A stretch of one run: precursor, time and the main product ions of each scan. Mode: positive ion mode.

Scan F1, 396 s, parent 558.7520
- 125.1001 ... 0.290
- 134.0617 ... 1.000
- 149.1416 ... 0.245
- 314.2224 ... 0.302
- 377.7473 ... 0.365
- 389.3029 ... 0.730
- 401.0209 ... 0.252
- 401.2388 ... 0.340
- 424.1666 ... 0.271
- 471.2080 ... 0.239
- 496.2541 ... 0.403
- 515.3770 ... 0.271
- 541.2177 ... 0.503
- 541.3296 ... 0.277

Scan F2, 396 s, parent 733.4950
- 99.0465 ... 0.512
- 117.0602 ... 0.196
- 177.1113 ... 0.177
- 205.1508 ... 0.191
- 249.1428 ... 0.191
- 343.6613 ... 0.364
- 425.2833 ... 0.220
- 537.0506 ... 0.206
- 585.2531 ... 0.364
- 596.1938 ... 0.220
- 687.1920 ... 0.230
- 693.3198 ... 0.172
- 716.2048 ... 0.239
- 717.4301 ... 1.000

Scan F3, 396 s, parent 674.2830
- 136.0413 ... 0.045
- 159.0804 ... 0.597
- 173.0606 ... 0.135
- 229.0828 ... 0.076
- 409.2062 ... 0.039
- 415.2097 ... 0.081
- 416.2101 ... 0.052
- 427.2121 ... 0.075
- 493.2626 ... 0.201
- 503.2468 ... 0.220
- 504.2435 ... 0.086
- 521.2581 ... 1.000
- 522.2637 ... 0.320
- 674.2815 ... 0.083

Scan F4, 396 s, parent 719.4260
- 187.1497 ... 0.088
- 203.1460 ... 0.103
- 223.1687 ... 0.108
- 433.3150 ... 0.204
- 451.3176 ... 0.203
- 451.3297 ... 0.101
- 452.3269 ... 0.090
- 469.3289 ... 0.297
- 583.3632 ... 0.130
- 601.3759 ... 1.000
- 602.3799 ... 0.319
- 619.3867 ... 0.682
- 620.3836 ... 0.147
- 620.4081 ... 0.088

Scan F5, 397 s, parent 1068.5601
- 262.0886 ... 0.320
- 348.0129 ... 0.650
- 481.1354 ... 0.460
- 548.7618 ... 1.000
- 589.4000 ... 0.310
- 650.2755 ... 0.250
- 665.1578 ... 0.290
- 696.7079 ... 0.320
- 758.2204 ... 0.460
- 774.2146 ... 0.270
- 782.7599 ... 0.390
- 800.7498 ... 0.260
- 1052.4186 ... 0.420
- 1058.8909 ... 0.260

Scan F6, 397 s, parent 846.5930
- 308.1172 ... 0.012
- 325.6750 ... 0.018
- 349.1588 ... 0.012
- 484.1210 ... 0.011
- 496.1535 ... 0.025
- 597.9487 ... 0.018
- 650.1772 ... 0.012
- 653.3192 ... 0.013
- 676.5082 ... 0.014
- 780.2792 ... 0.013
- 797.3679 ... 0.012
- 802.3784 ... 0.020
- 825.3702 ... 0.020
- 846.5928 ... 1.000

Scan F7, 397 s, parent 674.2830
- 154.0549 ... 0.067
- 159.0840 ... 0.713
- 160.0848 ... 0.125
- 160.0936 ... 0.082
- 173.0579 ... 0.277
- 347.1862 ... 0.089
- 427.2130 ... 0.081
- 427.2328 ... 0.081
- 493.2644 ... 0.211
- 503.2323 ... 0.290
- 503.2579 ... 0.113
- 504.2604 ... 0.125
- 521.2551 ... 1.000
- 522.2576 ... 0.301

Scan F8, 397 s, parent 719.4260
- 205.1616 ... 0.077
- 223.1714 ... 0.067
- 231.1392 ... 0.071
- 433.3125 ... 0.122
- 451.3230 ... 0.206
- 469.3304 ... 0.320
- 470.3401 ... 0.070
- 583.3702 ... 0.075
- 601.3751 ... 1.000
- 602.3774 ... 0.443
- 619.3874 ... 0.719
- 620.3758 ... 0.074
- 620.3978 ... 0.156
- 719.4272 ... 0.054

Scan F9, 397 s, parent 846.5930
- 132.0567 ... 0.038
- 224.1791 ... 0.038
- 289.1399 ... 0.040
- 365.3522 ... 0.031
- 384.1928 ... 0.039
- 409.2182 ... 0.057
- 417.1981 ... 0.043
- 474.2283 ... 0.033
- 476.1677 ... 0.038
- 495.1211 ... 0.035
- 496.1407 ... 0.032
- 555.2103 ... 0.031
- 680.7927 ... 0.034
- 846.5869 ... 1.000

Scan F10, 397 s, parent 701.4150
- 149.0680 ... 0.062
- 205.1598 ... 0.092
- 206.1677 ... 0.044
- 223.1683 ... 0.054
- 433.3154 ... 0.091
- 451.3135 ... 0.069
- 451.3297 ... 0.138
- 452.3323 ... 0.053
- 469.3358 ... 0.144
- 583.3812 ... 0.089
- 584.3719 ... 0.048
- 601.3757 ... 1.000
- 602.3797 ... 0.254
- 701.4246 ... 0.128

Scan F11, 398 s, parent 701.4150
- 175.1497 ... 0.071
- 191.1553 ... 0.069
- 223.1688 ... 0.095
- 231.1401 ... 0.187
- 257.1806 ... 0.073
- 375.2847 ... 0.079
- 415.3029 ... 0.077
- 433.2993 ... 0.072
- 433.3153 ... 0.082
- 451.3251 ... 0.069
- 469.3382 ... 0.617
- 601.3776 ... 1.000
- 602.3743 ... 0.579
- 701.4195 ... 0.123

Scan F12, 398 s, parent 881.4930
- 203.1410 ... 0.189
- 243.1895 ... 0.113
- 249.1832 ... 0.139
- 303.1886 ... 0.098
- 441.3356 ... 0.097
- 451.3264 ... 0.236
- 469.3336 ... 1.000
- 470.3380 ... 0.167
- 487.3511 ... 0.543
- 488.3579 ... 0.106
- 569.3879 ... 0.335
- 570.3931 ... 0.259
- 587.4134 ... 0.219
- 620.3873 ... 0.098

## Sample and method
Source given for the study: cover crops
Preparation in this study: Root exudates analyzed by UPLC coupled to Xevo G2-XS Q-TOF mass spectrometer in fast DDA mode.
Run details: material: root exudate
Project: CoverCrop RootExudates LCMS/MS DDA
MassIVE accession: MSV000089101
